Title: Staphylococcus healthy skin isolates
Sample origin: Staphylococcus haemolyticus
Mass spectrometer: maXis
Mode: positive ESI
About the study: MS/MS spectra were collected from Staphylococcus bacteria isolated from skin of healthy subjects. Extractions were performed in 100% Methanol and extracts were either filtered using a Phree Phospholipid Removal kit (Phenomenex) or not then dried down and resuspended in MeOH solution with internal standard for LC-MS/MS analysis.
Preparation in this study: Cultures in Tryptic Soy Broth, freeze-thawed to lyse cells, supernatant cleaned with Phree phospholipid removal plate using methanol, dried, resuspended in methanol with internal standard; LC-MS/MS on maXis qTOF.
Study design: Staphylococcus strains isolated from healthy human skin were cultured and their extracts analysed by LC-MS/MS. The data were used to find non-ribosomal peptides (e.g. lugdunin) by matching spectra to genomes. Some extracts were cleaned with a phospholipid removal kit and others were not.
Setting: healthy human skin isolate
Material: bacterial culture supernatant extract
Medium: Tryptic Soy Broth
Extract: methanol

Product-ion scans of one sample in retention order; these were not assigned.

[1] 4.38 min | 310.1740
310.1708;1.000
193.0929;0.314
183.0592;0.278
245.1264;0.267
288.9803;0.227
244.1640;0.208
129.0464;0.196
191.1507;0.188
263.1270;0.169
150.0885;0.161
264.1548;0.133
173.1303;0.106
251.1193;0.106
255.0755;0.102
266.1471;0.102
210.8340;0.086
215.0626;0.047

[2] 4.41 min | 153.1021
153.1043;1.000
123.0945;0.368
146.9894;0.127
98.9979;0.081

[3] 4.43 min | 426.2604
215.1343;1.000
424.2342;0.691
309.1852;0.577
309.1594;0.314
116.0696;0.309
310.1768;0.309
136.0751;0.282
384.2061;0.277
186.0724;0.250
234.0770;0.250
239.0838;0.245
191.0948;0.241
263.1946;0.232
285.1189;0.205
244.1324;0.200
230.1149;0.191
248.1276;0.191
166.1005;0.186
269.1764;0.186
316.2408;0.186
340.1873;0.186
369.1469;0.186
114.0567;0.182
169.1348;0.182
227.0965;0.182
253.0343;0.182
315.1203;0.182
252.1030;0.173
385.2378;0.173
215.1085;0.164
382.2329;0.164
167.1152;0.155
278.1550;0.155
279.1768;0.155
351.2427;0.155
423.2308;0.155

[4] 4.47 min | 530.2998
229.1542;1.000
530.2952;0.687
283.1124;0.325
205.0695;0.292
217.1210;0.266
229.1269;0.262
230.1612;0.262
302.1498;0.258
342.1992;0.240
155.0856;0.225
244.1413;0.214
279.1552;0.214
302.1359;0.207
171.1465;0.203
187.1433;0.199
343.8268;0.199
357.1276;0.199
216.1385;0.192
508.2286;0.192
317.0403;0.188
388.2032;0.188
337.2188;0.184
255.1138;0.181
230.1096;0.177
341.1962;0.177
173.0922;0.173
323.1401;0.170
127.0942;0.166
245.1273;0.166
188.1476;0.155
233.0951;0.155
209.0944;0.151
245.1013;0.151
365.7849;0.151
196.1190;0.148
382.1696;0.148

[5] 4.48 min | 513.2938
245.1207;1.000
229.1561;0.825
246.1151;0.485
171.1504;0.376
217.1316;0.343
227.1071;0.314
237.1240;0.292
228.0762;0.241
326.0693;0.241
510.2338;0.241
130.0486;0.237
347.2238;0.237
91.0552;0.230
243.1365;0.230
405.2393;0.215
187.1043;0.204
167.0959;0.201
244.1752;0.201
264.1216;0.201
174.0519;0.197
473.3004;0.197
195.1112;0.193
287.1267;0.193
344.1794;0.190
412.6819;0.190
202.0161;0.186
244.1291;0.182
447.3037;0.182
212.1418;0.179
278.1876;0.179
183.1477;0.175
223.1142;0.175
286.1391;0.175
456.2694;0.172
213.1232;0.168
261.1679;0.164

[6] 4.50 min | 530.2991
229.1557;1.000
530.2949;0.413
110.0747;0.175
245.1203;0.107
283.1125;0.104
267.1373;0.100
528.3983;0.099
291.1409;0.084
385.1811;0.083
116.0696;0.080
222.0990;0.079
195.1146;0.076
397.2754;0.072
208.1080;0.069
132.1073;0.067
166.0898;0.067
164.1521;0.066
357.2261;0.066
120.0814;0.065
217.1279;0.065
230.1451;0.065
239.1310;0.065
302.1572;0.065
356.2002;0.065
197.1019;0.064
332.1442;0.064
373.1605;0.064
467.2367;0.064
253.1229;0.062
299.0818;0.062
415.1414;0.061
167.0755;0.058
271.1840;0.058
346.1197;0.058
247.1495;0.057
419.1789;0.057

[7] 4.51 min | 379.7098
377.2090;1.000
256.1742;0.612
136.0781;0.552
198.1299;0.526
200.0881;0.526
245.1263;0.517
171.1158;0.491
201.0943;0.491
324.1904;0.491
172.0888;0.483
355.1737;0.474
268.1594;0.466
272.0855;0.448
331.1253;0.448
143.1154;0.440
196.0493;0.440
368.1788;0.414
191.0925;0.405
262.1920;0.405
292.1105;0.405
267.0723;0.396
271.0963;0.379
279.1400;0.371
246.1268;0.362
233.0291;0.354
377.1425;0.345
165.1371;0.336
237.1308;0.336
359.1769;0.319
319.1675;0.267
360.2049;0.267
261.2102;0.241
229.0252;0.224
362.2168;0.190
343.1404;0.172
180.1795;0.155

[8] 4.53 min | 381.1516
105.0354;1.000
118.0923;0.832
227.0801;0.832
244.1218;0.753
171.1134;0.686
160.0576;0.629
214.0620;0.596
257.0669;0.596
105.0228;0.584
273.1255;0.573
339.0839;0.573
354.2284;0.573
183.1024;0.562
231.1273;0.562
302.1310;0.562
344.1820;0.562
365.3876;0.528
247.1560;0.506
234.1558;0.495
163.0597;0.483
191.0712;0.483
252.1394;0.472
277.0766;0.449
261.1276;0.438
379.1943;0.438
226.0711;0.427
116.0687;0.405
133.0661;0.405
229.1285;0.405
206.0499;0.360
326.1704;0.337
350.9840;0.202
363.2264;0.202
284.1455;0.135

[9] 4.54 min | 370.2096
229.1542;1.000
273.1328;0.668
301.1304;0.504
230.1593;0.145
302.1300;0.118
206.0576;0.113
178.0570;0.106
274.1373;0.102
183.1493;0.082
230.1385;0.064
160.0509;0.062
132.0976;0.060
229.1124;0.055
188.0444;0.055
211.1489;0.046
342.2469;0.040
155.0762;0.040
116.0732;0.032
161.0552;0.030
244.1666;0.030

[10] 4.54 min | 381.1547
273.1281;1.000
105.0311;0.459
379.2432;0.303
118.0866;0.294
251.1398;0.294
379.2136;0.290
193.0306;0.277
298.0973;0.273
122.0908;0.260
298.1146;0.255
166.0907;0.242
231.1340;0.234
326.1716;0.234
178.0664;0.216
198.1303;0.216
253.1371;0.208
232.0869;0.203
206.0575;0.199
218.1341;0.199
274.1343;0.199
246.0925;0.195
266.1537;0.195
226.1087;0.191
229.1474;0.191
273.0830;0.186
352.1474;0.186
183.1424;0.182
196.9468;0.182
302.1742;0.177
259.0837;0.164
287.1405;0.164
136.0733;0.160
348.2318;0.156
323.1159;0.151
116.0666;0.134
245.1282;0.134

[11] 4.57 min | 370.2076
229.1573;1.000
273.1346;0.966
301.1320;0.292
273.0982;0.254
183.1515;0.231
255.1208;0.193
188.0399;0.190
206.0446;0.181
211.1202;0.168
188.0605;0.163
274.1262;0.161
207.1509;0.131
241.1071;0.131
116.0705;0.125
239.0731;0.120
132.1075;0.111
305.6747;0.107
302.1314;0.102
305.0373;0.100
159.0767;0.095
179.0620;0.093
368.0495;0.091
117.0572;0.088
199.1851;0.086
233.1128;0.086
133.0958;0.084
109.0574;0.082
263.1663;0.082
229.0313;0.079
160.0676;0.059
317.2003;0.057
230.1631;0.041

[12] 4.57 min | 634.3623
520.2437;1.000
357.1840;0.711
279.1654;0.475
120.0824;0.411
521.2454;0.341
233.1279;0.334
261.1581;0.310
358.1911;0.308
492.2490;0.277
615.3256;0.277
261.1234;0.241
166.0674;0.169
244.1254;0.169
516.2220;0.166
357.1509;0.159
426.2438;0.136
229.1582;0.128
377.1897;0.128
204.1314;0.123
427.2392;0.123
233.1620;0.121
439.3198;0.121
376.1862;0.120
302.1162;0.118
203.1853;0.116
223.1361;0.115
319.1597;0.113
344.1782;0.113
254.1270;0.107
341.1268;0.105
215.1464;0.103
187.1462;0.100
213.1196;0.100
270.1173;0.100
267.1993;0.098
522.2428;0.098

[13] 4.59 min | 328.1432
244.1293;1.000
238.1121;0.323
185.1569;0.316
208.1001;0.250
245.1176;0.235
298.1481;0.228
169.1367;0.195
310.2236;0.190
310.1278;0.184
167.0555;0.146
310.1917;0.146
197.1177;0.134
215.1164;0.134
269.1302;0.130
213.1587;0.125
267.0801;0.125
298.1242;0.122
266.2514;0.118
282.1737;0.118
240.0856;0.113
290.1481;0.111
159.0921;0.110
247.1171;0.110
275.1351;0.110
284.2529;0.110
207.0932;0.106
213.1341;0.106
217.0995;0.097
197.0898;0.094
301.1508;0.094
311.1450;0.094
311.2172;0.092
296.1363;0.090
298.0619;0.090
220.1015;0.089
284.1686;0.085

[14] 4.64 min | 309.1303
309.1299;1.000
125.1116;0.241
220.1274;0.175
193.1173;0.151
215.1379;0.143
212.9996;0.141
130.0388;0.133
158.1121;0.117
293.1648;0.101
251.1150;0.098
257.0722;0.034

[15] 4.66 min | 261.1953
261.1958;1.000
113.0595;0.113
191.1562;0.112
162.1245;0.079
136.0833;0.075
237.0814;0.074
111.0441;0.072
233.1681;0.055
203.1580;0.042
234.1252;0.016

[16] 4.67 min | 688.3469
335.1521;1.000
229.1552;0.498
573.2869;0.277
688.3418;0.272
326.2089;0.254
344.1815;0.254
363.1426;0.225
230.1154;0.216
460.1954;0.215
241.0826;0.210
240.0817;0.174
230.1579;0.149
288.1253;0.141
250.0636;0.139
222.0659;0.131
327.2038;0.131
170.1077;0.121
209.1021;0.121
212.0295;0.118
183.1486;0.116
613.2394;0.115
285.2115;0.111
326.1744;0.111
227.1060;0.110
296.1297;0.108
573.2292;0.107
195.1136;0.105
367.2421;0.105
97.0133;0.102
571.3339;0.098
129.0923;0.097
171.0749;0.095
380.1641;0.093
274.0386;0.089
428.2296;0.089
440.2552;0.089

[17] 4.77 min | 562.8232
344.1847;1.000
245.1294;0.371
199.1454;0.360
229.1592;0.352
455.2678;0.314
227.1059;0.311
230.1218;0.311
171.1499;0.284
200.1508;0.280
559.3438;0.239
201.1368;0.235
183.1165;0.231
428.2730;0.231
340.2077;0.224
217.1347;0.220
225.1735;0.208
230.1655;0.205
181.0619;0.197
344.1313;0.197
299.1821;0.182
346.1847;0.182
472.2213;0.182
211.1356;0.178
170.0665;0.174
209.0933;0.174
234.9465;0.174
376.2403;0.174
332.1548;0.170
291.1682;0.155
466.1923;0.155
254.8840;0.151
560.2897;0.151
342.1846;0.148
226.1553;0.144
268.1549;0.144
359.2124;0.144

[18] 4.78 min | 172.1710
172.1692;1.000
149.9407;0.149

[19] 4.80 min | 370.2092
229.1550;1.000
273.1366;0.341
301.1302;0.265
183.1509;0.122
188.0475;0.099
206.0592;0.091
211.1433;0.080
86.0965;0.076
229.1143;0.065
231.1250;0.065
351.1626;0.049
300.1728;0.043
301.1951;0.043
252.0785;0.042
253.1778;0.038
173.0880;0.038
132.0983;0.037
245.0747;0.037
189.0433;0.035
204.0786;0.035
166.1270;0.034
163.0634;0.034
356.1698;0.033
368.3405;0.033
331.1638;0.032
273.0896;0.031
205.0771;0.031
353.1862;0.031

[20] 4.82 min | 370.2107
273.1360;1.000
229.1552;0.806
132.0982;0.483
211.1354;0.377
301.1283;0.341
156.0508;0.253
355.2349;0.220
196.0079;0.212
229.1240;0.201
205.0652;0.179
208.1234;0.179
305.0179;0.172
294.1222;0.168
114.0962;0.161
368.1818;0.161
86.0953;0.154
305.1690;0.154
206.0112;0.146
185.1572;0.139
259.1329;0.139
163.0385;0.135
339.1042;0.135
269.0482;0.132
289.1045;0.114
231.1268;0.106
255.1265;0.103
303.1287;0.095
302.1407;0.088
337.1541;0.084
274.1288;0.081
206.0506;0.077
235.2666;0.066
331.2760;0.066
267.9628;0.055
188.1118;0.051

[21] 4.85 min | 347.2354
200.1646;1.000
110.0753;0.156
195.1485;0.151
103.0541;0.143
104.0501;0.136
229.1448;0.125
154.1588;0.123
254.1974;0.123
274.0841;0.117
234.1597;0.108
331.1901;0.106
251.1504;0.104
196.1120;0.102
201.1186;0.097
282.2750;0.097
216.1273;0.095
172.1485;0.091
299.1598;0.084
300.1115;0.082
295.2294;0.080
237.0727;0.074
243.1291;0.067
203.8870;0.061
165.8911;0.039

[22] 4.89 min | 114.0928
114.0949;1.000
114.0573;0.401
113.9643;0.289

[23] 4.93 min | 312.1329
266.1291;1.000
185.0671;0.519
167.0618;0.459
267.1294;0.247
248.1203;0.161
213.0628;0.137
111.1231;0.129
277.1942;0.126
217.1333;0.108
199.1392;0.104
149.8750;0.098
207.1763;0.097
195.0575;0.094
277.2254;0.088
307.0428;0.087
206.1626;0.084
275.2007;0.071
149.1317;0.069
268.1340;0.068
163.1363;0.067
168.0715;0.067
209.1523;0.067
191.1440;0.065
272.9797;0.065
244.1670;0.064
213.0392;0.062
278.2325;0.062
288.9379;0.062
168.0496;0.058
275.1272;0.056
271.0897;0.055
295.2297;0.055
191.1150;0.054
235.1255;0.054
253.0822;0.052
253.1464;0.048

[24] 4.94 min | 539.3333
215.1389;1.000
90.0549;0.405
216.1364;0.391
285.1466;0.342
200.1380;0.320
244.1242;0.298
198.1345;0.231
524.3160;0.227
102.0578;0.218
237.1464;0.218
289.1361;0.218
312.1907;0.218
497.1905;0.218
118.0353;0.213
229.1539;0.213
279.1400;0.213
536.3381;0.213
252.2733;0.209
244.1503;0.204
391.2258;0.204
459.0742;0.204
386.1218;0.200
267.1463;0.191
390.1518;0.182
298.1707;0.178
496.2593;0.178
456.1356;0.169
344.1848;0.164
511.3522;0.160
247.0871;0.156
331.0843;0.147
495.1435;0.147
453.2545;0.142
276.0916;0.138
422.1987;0.129
215.8236;0.124

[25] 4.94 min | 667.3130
292.1074;1.000
264.1119;0.284
293.1070;0.126
265.1107;0.082
213.0639;0.034
229.1570;0.031
667.3110;0.031

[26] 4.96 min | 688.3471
326.2060;1.000
211.1445;0.487
335.1498;0.470
573.2795;0.458
363.1486;0.383
268.0702;0.379
327.2090;0.319
183.1499;0.259
688.3524;0.252
460.1950;0.158
229.1494;0.156
250.0602;0.143
336.1522;0.120
184.1480;0.110
574.2842;0.098
364.1488;0.093
116.0707;0.090
230.1136;0.090
212.1478;0.078
545.2877;0.060
267.0956;0.059
243.1455;0.052
363.1044;0.052
322.1731;0.046
247.1317;0.044
183.1036;0.042
404.1757;0.041
356.1888;0.040
211.1046;0.039
271.1060;0.039
685.3931;0.039
231.1112;0.038
279.0886;0.038
546.2688;0.038
246.8563;0.036
273.1584;0.036

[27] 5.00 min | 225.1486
225.1471;1.000
141.0903;0.335
184.2086;0.317
220.0521;0.317
209.1893;0.287
141.1640;0.283
215.1369;0.204
137.9688;0.152

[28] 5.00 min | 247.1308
247.1272;1.000
131.0518;0.114
228.1988;0.110
124.0924;0.102
217.1328;0.091
211.1451;0.081
215.1121;0.077

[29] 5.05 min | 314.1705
188.0662;1.000
205.1582;0.732
229.1777;0.718
271.1044;0.704
251.9690;0.648
256.0965;0.634
196.0977;0.620
214.0925;0.620
189.1129;0.549
258.0063;0.549
309.0752;0.493
275.1425;0.465

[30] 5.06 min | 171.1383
153.1302;1.000
171.1350;0.667
135.1149;0.454
115.0779;0.256
97.0652;0.213
112.1215;0.213
113.0960;0.154
101.0594;0.142
153.0340;0.142
153.0990;0.127
107.0944;0.102
154.8447;0.062
99.9777;0.056
